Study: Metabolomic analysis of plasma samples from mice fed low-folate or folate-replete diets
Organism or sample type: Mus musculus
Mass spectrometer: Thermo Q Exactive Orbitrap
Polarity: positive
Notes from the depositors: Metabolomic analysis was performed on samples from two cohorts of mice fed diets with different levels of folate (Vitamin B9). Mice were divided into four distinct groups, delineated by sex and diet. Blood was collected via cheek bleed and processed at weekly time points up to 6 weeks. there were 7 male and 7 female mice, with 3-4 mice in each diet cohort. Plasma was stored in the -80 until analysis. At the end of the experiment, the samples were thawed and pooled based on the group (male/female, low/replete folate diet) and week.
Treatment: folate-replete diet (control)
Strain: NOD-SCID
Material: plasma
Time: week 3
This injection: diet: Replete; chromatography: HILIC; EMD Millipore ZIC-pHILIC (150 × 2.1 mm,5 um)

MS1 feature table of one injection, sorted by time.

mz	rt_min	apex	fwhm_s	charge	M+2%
120.066	3.99	1.1e5	18	-	-
746.568	3.99	9.1e4	32	-	-
160.076	3.99	8.5e4	14	-	-
902.814	3.99	8.3e4	12	-	-
87.287	3.99	7.8e4	13	-	-
162.022	3.99	7.1e4	20	-	-
137.046	4.01	5.7e5	19	-	-
253.093	4.01	2.2e5	18	-	-
115.075	4.01	8.2e4	54	-	-
152.082	4.01	7.8e4	37	-	-
116.016	4.01	7.6e4	18	-	-
840.733	4.03	7.6e4	19	-	-
115.095	4.03	7.2e4	25	-	-
180.102	4.05	1.0e5	94	-	-
92.008	4.05	9.4e4	15	-	-
206.081	4.07	5.8e5	17	-	-
257.981	4.07	1.6e5	13	-	-
128.107	4.07	1.4e5	32	-	-
188.071	4.07	1.1e5	18	-	-
153.091	4.07	8.0e4	45	-	-
222.079	4.07	7.5e4	12	-	-
156.102	4.09	2.7e5	29	-	-
262.201	4.09	1.8e5	20	-	-
136.076	4.11	3.2e5	24	-	-
197.129	4.13	9.6e5	24	1	-
224.092	4.13	3.9e5	24	-	-
313.176	4.13	3.2e5	197	-	-
84.508	4.13	2.7e5	9	-	-
74.060	4.13	2.3e5	47	-	-
218.082	4.13	1.1e5	25	-	-
255.134	4.13	1.1e5	47	-	-
243.134	4.13	1.1e5	60	-	-
188.165	4.13	8.7e4	27	-	-
92.732	4.13	8.4e4	12	-	-
815.694	4.13	8.1e4	25	-	-
182.081	4.15	2.1e5	23	-	-
178.086	4.15	1.8e5	19	-	-
87.063	4.15	1.2e5	14	-	-
89.729	4.15	9.2e4	7	-	-
98.984	4.15	8.1e4	26	-	-
137.082	4.17	1.1e5	37	-	-
148.087	4.17	7.1e4	29	-	-
190.107	4.19	2.2e5	50	-	-
766.572	4.19	7.9e4	35	-	-
243.149	4.20	9.3e4	97	-	-
189.123	4.22	1.3e5	37	-	-
829.554	4.22	8.0e4	17	-	-
257.113	4.24	2.9e5	21	-	-
167.107	4.24	7.1e4	33	-	-
257.149	4.26	3.6e5	181	-	-
261.144	4.26	1.7e5	29	-	-
258.109	4.26	1.5e5	20	-	-
188.092	4.26	1.1e5	52	-	-
95.060	4.28	8.2e5	21	-	-
172.097	4.28	6.4e5	31	1	-
365.207	4.28	4.4e5	197	-	-
84.508	4.28	2.5e5	10	-	-
90.066	4.28	2.3e5	15	-	-
87.175	4.28	1.6e5	19	-	-
244.118	4.28	9.1e4	30	-	-
210.076	4.28	8.9e4	24	-	-
92.732	4.28	7.1e4	21	-	-
214.155	4.30	2.0e5	38	-	-
212.176	4.30	1.6e5	27	-	-
84.620	4.30	1.3e5	30	-	-
227.103	4.30	1.2e5	35	-	-
182.085	4.30	1.0e5	18	-	-
842.736	4.30	8.9e4	15	-	-
256.264	4.30	8.4e4	39	-	-
396.916	4.30	8.1e4	15	-	-
185.092	4.30	7.9e4	21	-	-
860.544	4.30	7.8e4	54	-	-
112.051	4.32	3.1e5	20	-	-
219.134	4.32	1.3e5	23	-	-
331.002	4.32	7.1e4	26	-	-
84.508	4.34	2.6e5	18	-	-
92.008	4.34	1.1e5	20	-	-
456.236	4.34	9.9e4	70	-	-
91.971	4.34	8.9e4	12	-	-
92.045	4.34	7.5e4	17	-	-
283.165	4.34	7.1e4	16	-	-
314.091	4.36	4.2e5	23	-	-
176.082	4.36	1.9e5	29	-	-
353.207	4.36	1.3e5	146	-	-
146.118	4.36	9.4e4	21	-	-
174.076	4.36	9.2e4	14	-	-
107.070	4.36	7.8e4	37	-	-
180.077	4.38	1.3e5	14	-	-
391.960	4.38	1.1e5	72	-	-
163.098	4.38	9.5e4	17	-	-
103.087	4.40	3.7e5	8	-	-
98.071	4.40	3.5e5	5	-	-
99.055	4.40	1.3e5	114	-	-
84.056	4.40	1.3e5	21	-	-
73.076	4.40	1.2e5	36	-	-
122.071	4.40	1.2e5	17	-	-
176.038	4.40	1.1e5	23	-	-
164.092	4.40	1.1e5	18	-	-
200.092	4.40	1.1e5	23	-	-
112.076	4.40	1.0e5	51	-	-
81.045	4.40	9.7e4	44	-	-
172.072	4.40	9.2e4	18	-	-
315.253	4.40	8.6e4	25	-	-
816.641	4.40	7.6e4	16	-	-
136.062	4.42	5.1e5	17	-	-
271.092	4.42	3.0e5	20	-	-
290.171	4.42	2.3e5	24	-	-
242.113	4.42	1.1e5	19	-	-
100.112	4.42	9.6e4	97	-	-
176.153	4.42	8.5e4	11	-	-
258.145	4.44	1.6e5	32	-	-
280.162	4.44	9.1e4	37	-	-
195.088	4.44	7.9e4	30	-	-
84.044	4.46	8.3e5	12	-	-
112.087	4.46	8.2e5	7	-	-
90.066	4.46	2.3e5	5	-	-
97.076	4.46	1.9e5	18	-	-
111.092	4.46	1.7e5	8	-	-
136.087	4.46	1.4e5	18	-	-
142.098	4.46	9.1e4	12	-	-
125.096	4.46	7.2e4	14	-	-
160.097	4.48	2.6e5	42	-	-
89.729	4.48	8.5e4	10	-	-
91.971	4.48	8.2e4	17	-	-
158.081	4.50	2.6e5	63	-	-
212.112	4.50	8.3e4	13	-	-
143.082	4.52	1.8e5	37	-	-
87.062	4.52	1.1e5	10	-	-
92.732	4.52	8.4e4	17	-	-
212.128	4.52	8.4e4	66	-	-
430.380	4.52	8.2e4	10	-	-
152.082	4.52	7.3e4	16	-	-
74.068	4.52	7.2e4	51	-	-
159.113	4.52	7.1e4	31	-	-
137.069	4.54	2.4e5	8	-	-
90.066	4.54	2.1e5	12	-	-
192.102	4.54	1.6e5	23	-	-
70.065	4.54	1.5e5	14	-	-
152.057	4.54	1.2e5	18	-	-
210.113	4.54	7.5e4	11	-	-
242.100	4.56	2.3e5	29	-	-
80.049	4.56	1.1e5	103	-	-
796.524	4.56	8.3e4	26	-	-
217.118	4.58	3.3e5	32	-	-
202.107	4.58	2.2e5	29	-	-
296.149	4.58	1.3e5	35	-	-
114.061	4.58	1.3e5	10	-	-
160.133	4.58	1.2e5	14	-	-
203.091	4.58	1.0e5	30	-	-
251.047	4.58	1.0e5	39	-	-
331.002	4.58	8.1e4	20	-	-
902.814	4.58	8.1e4	25	-	-
252.997	4.58	7.5e4	10	-	-
396.916	4.58	7.1e4	19	-	-
171.076	4.60	4.3e5	42	-	-
176.084	4.60	3.9e5	26	-	-
210.134	4.60	2.7e5	22	-	-
139.043	4.60	2.5e5	17	-	-
176.030	4.60	1.7e5	24	-	-
91.971	4.60	1.1e5	33	-	-
393.290	4.60	1.0e5	38	-	-
97.040	4.60	8.3e4	63	-	-
900.799	4.60	7.7e4	49	-	-
214.086	4.60	7.1e4	14	-	-
169.134	4.60	7.0e4	20	-	-
87.063	4.62	1.1e5	11	-	-
273.144	4.62	9.4e4	19	-	-
220.033	4.62	8.9e4	8	-	-
92.732	4.62	7.2e4	12	-	-
177.089	4.64	2.0e5	22	-	-
114.099	4.64	1.4e5	14	-	-
139.067	4.64	1.2e5	14	-	-
794.603	4.64	1.0e5	18	-	-
129.103	4.64	9.1e4	7	-	-
302.196	4.64	7.2e4	11	-	-
138.055	4.66	4.3e5	19	-	-
114.061	4.66	2.6e5	11	-	-
117.080	4.66	2.0e5	11	-	-
114.034	4.66	1.9e5	16	-	-
186.076	4.66	1.8e5	20	-	-
86.071	4.66	1.7e5	13	-	-
117.051	4.66	1.2e5	14	-	-
420.332	4.66	9.5e4	64	-	-
103.087	4.66	9.5e4	8	-	-
198.113	4.66	8.0e4	10	-	-
87.044	4.66	7.4e4	16	-	-
159.065	4.68	1.0e6	25	1	-
325.154	4.68	8.8e5	17	1	-
227.125	4.68	5.1e5	10	-	-
198.074	4.68	3.1e5	26	-	-
187.108	4.68	2.2e5	76	-	-
220.056	4.68	1.7e5	19	-	-
289.047	4.68	1.3e5	10	-	-
238.119	4.68	1.2e5	37	-	-
292.066	4.68	1.2e5	13	-	-
249.185	4.68	1.1e5	49	-	-
89.090	4.68	1.1e5	12	-	-
856.581	4.68	8.3e4	7	-	-
115.063	4.70	4.7e5	16	-	-
131.034	4.70	4.0e5	19	-	-
176.085	4.70	3.7e5	5	-	-
221.121	4.70	3.6e5	30	-	-
118.082	4.70	3.0e5	16	-	-
84.508	4.70	2.4e5	6	-	-
136.048	4.70	2.3e5	11	-	-
85.028	4.70	2.1e5	23	-	-
176.155	4.70	1.8e5	19	-	-
137.046	4.70	1.3e5	22	-	-
116.016	4.70	7.6e4	11	-	-
116.079	4.72	2.1e5	14	-	-
213.113	4.72	1.8e5	38	-	-
233.163	4.72	1.8e5	8	-	-
84.620	4.72	1.1e5	10	-	-
746.568	4.72	9.8e4	11	-	-
229.199	4.72	9.2e4	12	-	-
764.520	4.72	7.4e4	12	-	-
328.173	4.74	4.4e5	16	-	-
217.015	4.74	1.5e5	13	-	-
182.085	4.74	1.2e5	5	-	-
153.091	4.74	8.0e4	10	-	-
339.141	4.76	4.6e5	13	-	-
167.034	4.76	8.8e4	18	-	-
342.160	4.78	2.6e5	12	-	-
208.191	4.78	1.3e5	16	-	-
124.039	4.78	1.3e5	14	-	-
100.039	4.78	1.2e5	16	-	-
114.069	4.80	4.5e5	17	-	-
114.071	4.80	1.8e5	14	-	-
842.737	4.80	7.9e4	7	-	-
116.071	4.82	5.2e5	20	-	-
193.083	4.82	2.9e5	14	-	-
437.170	4.82	1.4e5	12	-	-
87.062	4.82	1.2e5	10	-	-
184.097	4.82	1.2e5	33	-	-
84.620	4.82	9.7e4	11	-	-
257.165	4.82	8.1e4	7	-	-
112.051	4.84	7.3e5	17	-	-
212.084	4.84	5.8e5	12	-	-
241.155	4.84	4.7e5	43	-	-
208.072	4.84	1.2e5	16	-	-
212.076	4.84	1.1e5	17	-	-
167.101	4.84	1.0e5	42	-	-
115.095	4.84	8.8e4	41	-	-
89.729	4.84	8.7e4	13	-	-
380.173	4.84	7.7e4	12	-	-
215.139	4.86	3.4e5	44	-	-
248.064	4.86	1.4e5	13	-	-
116.034	4.86	1.3e5	18	-	-
451.157	4.86	1.3e5	12	-	-
212.112	4.86	1.2e5	13	-	-
88.039	4.86	1.1e5	27	-	-
271.166	4.86	9.6e4	45	-	-
87.287	4.86	8.7e4	13	-	-
142.097	4.86	8.4e4	10	-	-
119.086	4.86	8.4e4	51	-	-
149.081	4.88	7.7e5	14	-	-
829.419	4.88	3.7e5	43	-	-
87.175	4.88	1.6e5	20	-	-
115.050	4.88	1.2e5	30	-	-
277.199	4.88	1.1e5	70	-	-
227.103	4.88	9.7e4	11	-	-
115.075	4.88	9.6e4	17	-	-
86.096	4.88	9.0e4	13	-	-
113.060	4.90	4.7e5	13	-	-
212.106	4.90	4.6e5	61	-	-
86.060	4.90	3.6e5	46	-	-
163.042	4.90	2.9e5	18	-	-
84.508	4.90	2.6e5	11	-	-
338.144	4.90	2.2e5	29	-	-
171.063	4.90	2.0e5	12	-	-
366.210	4.90	1.3e5	10	-	-
83.049	4.90	1.3e5	17	-	-
184.058	4.90	1.0e5	13	-	-
420.332	4.90	9.8e4	14	-	-
87.044	4.90	9.6e4	5	-	-
731.605	4.90	9.5e4	15	-	-
234.185	4.90	7.1e4	11	-	-
181.053	4.92	6.8e5	19	-	-
231.143	4.92	2.2e5	263	-	-
384.221	4.92	1.9e5	46	-	-
134.027	4.92	1.8e5	14	-	-
302.171	4.92	1.1e5	11	-	-
336.180	4.92	1.0e5	42	-	-
176.108	4.94	4.5e5	25	-	-
144.138	4.94	4.4e5	21	-	-
83.060	4.94	4.4e5	8	-	-
170.081	4.94	3.4e5	61	-	-
230.158	4.94	2.7e5	21	-	-
394.189	4.94	1.4e5	83	-	-
544.340	4.94	1.2e5	37	-	-
796.524	4.94	1.1e5	10	-	-
774.596	4.94	1.1e5	45	-	-
84.285	4.96	7.8e5	21	-	-
152.047	4.96	6.3e5	24	-	-
883.108	4.96	5.3e5	26	-	-
120.076	4.96	3.8e5	18	-	-
215.094	4.96	3.5e5	43	-	-
298.114	4.96	3.3e5	21	-	-
176.105	4.96	2.4e5	11	-	-
154.044	4.96	2.0e5	27	-	-
87.175	4.96	1.9e5	9	-	-
87.063	4.96	1.5e5	11	-	-
244.064	4.96	1.4e5	28	-	-
84.620	4.96	1.4e5	9	-	-
168.150	4.96	1.3e5	60	-	-
109.076	4.96	1.1e5	140	-	-
175.106	4.96	1.0e5	14	-	-
280.162	4.96	9.8e4	11	-	-
210.899	4.96	9.5e4	20	-	-
193.095	4.96	8.0e4	12	-	-
146.118	4.98	8.2e5	18	-	-
248.170	4.98	3.1e5	215	-	-
207.113	4.98	3.0e5	20	-	-
237.087	4.98	2.5e5	19	-	-
120.116	4.98	2.2e5	17	-	-
212.178	4.98	2.1e5	43	-	-
175.116	4.98	1.9e5	11	-	-
621.063	4.98	1.3e5	26	-	-
801.618	4.98	1.1e5	36	-	-
228.123	4.98	1.1e5	50	-	-
92.732	4.98	1.0e5	20	-	-
98.984	4.98	8.2e4	12	-	-
182.056	4.98	7.5e4	11	-	-
210.050	5.00	3.4e5	22	-	-
120.115	5.00	3.4e5	12	-	-
886.116	5.00	3.1e5	19	1	-
166.144	5.00	2.9e5	18	-	-
886.785	5.00	2.6e5	19	-	-
404.218	5.00	2.3e5	21	-	-
129.143	5.00	1.8e5	14	-	-
113.035	5.00	1.8e5	15	-	-
98.077	5.00	1.4e5	20	-	-
175.090	5.00	1.2e5	46	-	-
165.076	5.00	1.2e5	31	-	-
338.342	5.00	1.1e5	21	-	-
87.287	5.00	1.1e5	26	-	-
746.604	5.00	1.0e5	25	-	-
148.076	5.00	9.9e4	8	-	-
346.132	5.00	9.8e4	8	-	-
280.121	5.00	9.5e4	17	-	-
89.729	5.00	9.5e4	18	-	-
856.580	5.00	9.2e4	12	-	-
79.054	5.00	8.9e4	8	-	-
226.107	5.00	8.6e4	5	-	-
120.084	5.02	4.7e5	17	-	-
166.092	5.02	4.2e5	18	-	-
212.104	5.02	3.1e5	67	-	-
166.077	5.02	2.3e5	12	-	-
129.109	5.02	2.2e5	11	-	-
129.067	5.02	1.8e5	11	-	-
77.038	5.02	1.7e5	14	-	-
120.088	5.02	1.5e5	11	-	-
127.098	5.02	1.3e5	14	-	-
794.603	5.02	1.2e5	33	-	-
422.184	5.02	1.2e5	36	-	-
689.558	5.02	1.1e5	18	-	-
214.086	5.02	9.7e4	7	-	-
115.095	5.02	9.5e4	33	-	-
127.087	5.02	8.4e4	11	-	-
190.086	5.04	4.5e5	17	-	-
217.140	5.04	2.6e5	17	-	-
548.297	5.04	2.4e5	22	1	-
114.073	5.04	2.4e5	17	-	-
74.096	5.04	1.9e5	78	-	-
212.011	5.04	1.8e5	21	-	-
119.073	5.04	1.7e5	17	-	-
176.051	5.04	1.6e5	15	-	-
176.175	5.04	1.6e5	20	-	-
787.662	5.04	1.3e5	7	-	-
83.058	5.04	1.3e5	22	-	-
758.496	5.04	1.2e5	27	-	-
139.076	5.04	1.0e5	11	-	-
90.290	5.04	8.7e4	27	-	-
829.085	5.06	1.0e6	34	-	-
883.443	5.06	7.5e5	14	1	-
84.508	5.06	3.1e5	5	-	-
178.118	5.06	2.6e5	13	-	-
168.138	5.06	2.4e5	175	-	-
152.108	5.06	2.0e5	18	-	-
201.087	5.06	1.9e5	20	-	-
220.077	5.06	1.9e5	22	-	-
558.324	5.06	1.6e5	20	-	-
380.173	5.06	1.5e5	28	-	-
84.620	5.06	1.4e5	17	-	-
733.556	5.06	1.3e5	27	-	-
140.082	5.06	1.2e5	44	-	-
132.052	5.06	1.2e5	18	-	-
297.160	5.06	1.1e5	20	-	-
89.729	5.06	1.1e5	23	-	-
203.103	5.06	1.0e5	14	-	-
206.140	5.06	9.5e4	71	-	-
87.044	5.06	9.3e4	37	-	-
92.044	5.06	9.3e4	32	-	-
161.096	5.06	9.1e4	146	-	-
158.090	5.08	7.2e5	19	-	-
140.079	5.08	7.1e5	15	-	-
882.774	5.08	6.3e5	15	1	-
93.070	5.08	3.2e5	19	-	-
886.451	5.08	3.2e5	21	-	-
107.049	5.08	3.1e5	14	-	-
